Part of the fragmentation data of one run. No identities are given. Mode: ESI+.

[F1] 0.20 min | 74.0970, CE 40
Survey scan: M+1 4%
#Peak m/z	Int.
56.0501	0.01
57.0706	0.01
74.0970	1.00

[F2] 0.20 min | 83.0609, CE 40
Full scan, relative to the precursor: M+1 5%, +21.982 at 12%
#Peak m/z	Int.
53.3556	0.48
70.0968	0.49
83.0609	1.00

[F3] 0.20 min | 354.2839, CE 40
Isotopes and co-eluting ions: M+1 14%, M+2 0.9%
#Peak m/z	Int.
103.0757	1.00
133.8391	0.99
133.9111	0.97
170.7905	0.83
180.7792	0.77
186.9382	0.96
199.9639	0.79

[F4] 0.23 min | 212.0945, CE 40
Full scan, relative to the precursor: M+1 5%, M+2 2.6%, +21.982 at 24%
#Peak m/z	Int.
57.0780	0.10
70.2717	0.10
82.6996	0.11
94.4201	0.11
94.9106	0.11
115.6921	0.09
212.0951	1.00

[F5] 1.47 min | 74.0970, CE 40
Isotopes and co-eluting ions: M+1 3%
#Peak m/z	Int.
51.3083	0.02
56.0838	0.02
74.0970	1.00

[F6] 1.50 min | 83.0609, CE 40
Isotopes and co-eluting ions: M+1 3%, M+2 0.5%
#Peak m/z	Int.
51.9058	1.00
58.9938	0.82
72.1001	0.75
83.0619	0.76

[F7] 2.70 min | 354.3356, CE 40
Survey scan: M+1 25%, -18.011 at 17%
#Peak m/z	Int.
88.0762	0.66
136.9956	0.06
216.1101	0.26
216.1369	0.32
244.8175	0.06
354.3351	1.00

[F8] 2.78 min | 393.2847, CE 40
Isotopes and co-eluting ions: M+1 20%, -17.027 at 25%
#Peak m/z	Int.
57.0706	0.11
186.9310	0.05
226.1902	0.05
353.4375	0.05
376.2589	1.00

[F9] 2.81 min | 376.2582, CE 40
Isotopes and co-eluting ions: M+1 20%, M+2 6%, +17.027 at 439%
#Peak m/z	Int.
57.0704	0.16
100.1128	0.05
186.9397	0.06
279.2446	0.05
302.1868	0.05
376.2592	1.00

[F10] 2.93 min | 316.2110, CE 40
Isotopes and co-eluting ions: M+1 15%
#Peak m/z	Int.
99.9596	0.14
102.0915	0.23
216.1916	1.00
216.2182	0.43
291.1738	0.18
316.2109	0.55

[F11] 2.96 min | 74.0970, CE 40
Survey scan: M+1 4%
#Peak m/z	Int.
56.0500	0.02
56.5475	0.02
66.9817	0.02
74.0971	1.00

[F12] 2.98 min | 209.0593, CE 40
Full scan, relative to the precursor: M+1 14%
#Peak m/z	Int.
57.0706	0.18
67.0547	0.15
81.0703	0.26
95.0859	0.22
107.0859	0.19
152.0616	0.23
209.0593	1.00

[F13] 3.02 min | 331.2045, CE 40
#Peak m/z	Int.
149.0366	0.06
158.0958	0.19
171.1027	0.09
186.9352	0.08
210.1847	0.07
215.0951	0.08
215.1161	1.00
226.2046	0.08
285.1391	0.13
286.1445	0.12
300.1627	0.08
301.1698	0.20
304.9443	0.07
315.1863	0.09

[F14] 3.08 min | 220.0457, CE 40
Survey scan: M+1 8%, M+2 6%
#Peak m/z	Int.
69.9320	0.18
75.9671	0.18
86.0061	0.34
130.0319	1.00
162.0904	0.33
176.1174	0.60
186.9391	0.23
202.1226	0.60
220.0449	0.47

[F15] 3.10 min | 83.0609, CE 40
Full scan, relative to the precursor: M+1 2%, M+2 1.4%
#Peak m/z	Int.
51.0723	0.80
53.9100	1.00
57.0892	0.86
59.0035	0.85
62.9071	0.72

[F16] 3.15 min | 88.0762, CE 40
#Peak m/z	Int.
61.8300	0.10
70.0657	0.41
78.2667	0.14
78.2968	0.15
88.0762	1.00

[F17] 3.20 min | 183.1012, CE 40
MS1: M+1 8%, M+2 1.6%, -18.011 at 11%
#Peak m/z	Int.
87.0713	0.65
93.0696	0.67
99.0439	1.00
123.0803	0.73
125.0601	0.72
183.1007	0.75

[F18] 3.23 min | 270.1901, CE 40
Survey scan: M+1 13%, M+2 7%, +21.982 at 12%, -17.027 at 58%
#Peak m/z	Int.
57.8951	0.27
220.1872	1.00
220.2110	0.55

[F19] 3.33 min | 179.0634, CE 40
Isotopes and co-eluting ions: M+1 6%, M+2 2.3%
#Peak m/z	Int.
97.0402	0.28
133.8444	0.33
157.0799	0.28
179.0635	1.00

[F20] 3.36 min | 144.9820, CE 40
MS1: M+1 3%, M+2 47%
#Peak m/z	Int.
62.9298	0.20
72.0450	1.00
88.0223	0.34
121.9664	0.29

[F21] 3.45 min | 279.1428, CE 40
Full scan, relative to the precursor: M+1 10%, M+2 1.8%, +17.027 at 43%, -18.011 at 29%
#Peak m/z	Int.
62.6358	0.21
83.6093	0.20
88.3564	0.21
96.1740	0.20
98.3752	0.18
115.6617	0.17
126.2694	0.18
143.5865	0.18
186.9334	0.23
209.3951	0.18
217.7215	1.00
217.7472	0.36
234.6946	0.21
255.3851	0.22

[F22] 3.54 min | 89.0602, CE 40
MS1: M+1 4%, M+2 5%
#Peak m/z	Int.
50.9875	0.82
54.6883	1.00

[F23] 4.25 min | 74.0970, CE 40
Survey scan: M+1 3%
#Peak m/z	Int.
50.7113	0.02
62.9499	0.02
65.6666	0.02
74.0971	1.00

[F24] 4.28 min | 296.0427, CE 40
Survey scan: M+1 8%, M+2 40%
#Peak m/z	Int.
143.8827	0.47
167.0388	0.51
198.0004	1.00
267.0028	0.56
278.9067	0.51

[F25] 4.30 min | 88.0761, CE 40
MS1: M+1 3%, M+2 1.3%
#Peak m/z	Int.
56.9450	0.02
62.1417	0.02
72.0450	1.00
72.7557	0.02

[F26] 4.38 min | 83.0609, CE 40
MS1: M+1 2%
#Peak m/z	Int.
56.0793	0.81
57.0386	0.92
60.6124	0.90
61.8236	1.00
62.2872	0.88
68.6178	0.82

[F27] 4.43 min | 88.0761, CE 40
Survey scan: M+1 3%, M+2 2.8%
#Peak m/z	Int.
58.2003	0.04
70.0658	0.42
79.2948	0.03
88.0762	1.00

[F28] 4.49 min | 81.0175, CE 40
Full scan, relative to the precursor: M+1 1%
#Peak m/z	Int.
63.0073	0.19
65.9942	0.83
79.0547	0.18
81.0174	1.00

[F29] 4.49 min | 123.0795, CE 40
#Peak m/z	Int.
69.8528	0.06
72.7081	0.06
75.6692	0.06
80.0500	1.00
80.5403	0.06
96.0448	0.26

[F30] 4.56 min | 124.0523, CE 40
#Peak m/z	Int.
53.0393	0.05
54.0425	0.05
70.0955	0.03
79.0376	0.04
80.0501	0.29
81.0533	1.00
96.0448	0.04
97.0482	0.20
107.0322	0.03

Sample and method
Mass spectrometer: Thermo Q Exactive Orbitrap
Study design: Cell culture medium (DMEM with 10% fetal bovine serum) was treated with or without hydrogen peroxide to find catabolic products of tryptophan. The metabolomes of treated and untreated medium were compared by untargeted LC-MS.
This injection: material: DMEM with 10% fetal bovine serum; run type: medium control; group: DON; chromatography: HILIC; SeQuant ZIC-pHILIC 5um polymer, 150x2.1mm
Project: Identifying a tryptophan derivative in hydrogen peroxide-treated cell culture medium
